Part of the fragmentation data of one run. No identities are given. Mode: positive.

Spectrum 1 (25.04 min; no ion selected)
[452.6;100, 604.9;100, 1040.9;100]

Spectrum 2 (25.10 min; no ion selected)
[485.5;100]

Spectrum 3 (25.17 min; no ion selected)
[538.5;100, 711.8;100, 1105.1;100]

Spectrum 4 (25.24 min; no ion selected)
[701.0;50, 799.8;50, 1041.1;100]

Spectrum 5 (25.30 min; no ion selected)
[680.8;100]

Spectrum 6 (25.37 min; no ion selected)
[462.5;100, 592.7;100]

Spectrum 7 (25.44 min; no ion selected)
[512.2;50, 666.6;100, 774.7;50]

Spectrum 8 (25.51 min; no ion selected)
[427.2;100, 604.5;100, 634.7;100, 680.5;100, 691.8;100]

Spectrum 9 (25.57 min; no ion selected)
[538.6;100, 680.2;100]

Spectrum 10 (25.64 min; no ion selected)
[510.5;100, 510.7;100, 538.3;100, 538.6;100, 568.2;100, 672.5;100]

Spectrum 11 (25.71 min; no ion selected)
[510.4;100, 755.1;100]

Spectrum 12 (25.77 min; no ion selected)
[619.0;100, 1166.3;100]

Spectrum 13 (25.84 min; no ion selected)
[565.7;100, 578.2;100, 604.3;100, 679.6;100, 681.0;100, 856.4;100]

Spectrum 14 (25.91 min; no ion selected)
[705.8;100, 810.5;100]

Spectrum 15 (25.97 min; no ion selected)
[524.7;100, 540.4;50, 604.7;50, 681.2;50]

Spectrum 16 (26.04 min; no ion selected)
[604.8;100]

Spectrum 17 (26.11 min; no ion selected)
[524.3;100, 549.9;100, 646.5;100, 682.0;100]

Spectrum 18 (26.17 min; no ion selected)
[510.7;100]

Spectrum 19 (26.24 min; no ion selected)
[707.9;100]

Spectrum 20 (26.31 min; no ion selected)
[511.9;100, 538.6;100, 602.2;100, 604.1;100, 605.7;100, 620.6;100, 681.7;100, 907.9;100]

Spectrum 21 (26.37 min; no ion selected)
[430.7;100, 514.8;100, 669.2;100, 734.4;100, 930.2;100]

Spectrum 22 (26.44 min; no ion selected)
[412.7;100, 460.9;100, 464.9;100, 761.0;100]

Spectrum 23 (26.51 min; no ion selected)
[470.2;50, 678.6;100]

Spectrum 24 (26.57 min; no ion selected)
[511.7;100, 576.5;100, 787.3;100]

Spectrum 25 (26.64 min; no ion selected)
[403.7;100, 512.9;50, 538.6;50, 586.4;50, 734.7;50, 1020.6;50]

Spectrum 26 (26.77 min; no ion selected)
[430.1;100, 538.9;100, 682.7;100, 714.1;100]

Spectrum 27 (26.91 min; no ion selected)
[604.9;100, 639.1;100]

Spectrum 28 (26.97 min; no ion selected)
[410.4;33, 424.1;33, 439.5;33, 511.8;33, 564.3;100, 786.2;33]

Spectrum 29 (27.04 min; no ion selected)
[512.0;100, 623.0;100]

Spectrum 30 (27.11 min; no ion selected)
[496.1;100, 672.8;100]

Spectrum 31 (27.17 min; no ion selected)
[584.6;100]

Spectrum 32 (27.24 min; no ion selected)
[591.9;100, 704.8;100]

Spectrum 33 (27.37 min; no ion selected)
[508.3;100, 706.7;100]

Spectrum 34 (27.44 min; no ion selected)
[480.5;100, 653.8;100, 706.6;100, 762.4;100]

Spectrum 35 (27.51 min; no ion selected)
[423.5;100, 426.2;100, 513.1;100]

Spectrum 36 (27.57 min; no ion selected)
[436.2;100, 706.4;100]

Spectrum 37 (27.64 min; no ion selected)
[449.3;50, 512.6;100, 625.9;50]

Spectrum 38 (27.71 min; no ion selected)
[595.2;100, 706.7;100]

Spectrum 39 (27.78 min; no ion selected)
[622.7;100, 633.5;100, 707.1;100, 989.5;100]

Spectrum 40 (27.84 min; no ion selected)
[481.1;50, 617.1;50, 636.6;50, 706.1;50, 837.0;100, 1022.8;50]

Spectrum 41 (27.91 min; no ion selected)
[540.7;100, 692.2;100]

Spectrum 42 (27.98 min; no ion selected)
[605.2;100, 730.0;100]

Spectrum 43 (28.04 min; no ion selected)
[510.7;50, 514.5;100, 646.8;50]

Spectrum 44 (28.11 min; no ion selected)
[718.8;100, 832.4;100, 1041.6;100]

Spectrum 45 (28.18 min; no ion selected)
[692.6;100]

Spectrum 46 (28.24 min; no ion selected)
[694.7;100]

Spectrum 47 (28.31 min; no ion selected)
[414.8;100, 695.5;100]

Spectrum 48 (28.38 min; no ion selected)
[403.6;100, 482.3;50, 592.9;50, 986.5;50]

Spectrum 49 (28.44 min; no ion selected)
[601.2;100, 605.2;100, 655.2;100, 678.7;100]

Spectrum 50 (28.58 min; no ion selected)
[552.9;100, 1016.8;100]

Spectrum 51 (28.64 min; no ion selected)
[592.7;50, 593.0;100, 605.5;50, 786.3;50, 915.0;100]

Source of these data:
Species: Mus musculus
Mass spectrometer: ABI Sciex 4000 QTrap
Study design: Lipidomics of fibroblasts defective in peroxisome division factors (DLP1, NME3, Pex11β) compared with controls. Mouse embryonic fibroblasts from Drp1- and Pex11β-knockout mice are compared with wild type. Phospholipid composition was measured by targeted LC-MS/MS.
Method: reversed phase, PC detection
Material: cultured mouse embryonic fibroblasts
Run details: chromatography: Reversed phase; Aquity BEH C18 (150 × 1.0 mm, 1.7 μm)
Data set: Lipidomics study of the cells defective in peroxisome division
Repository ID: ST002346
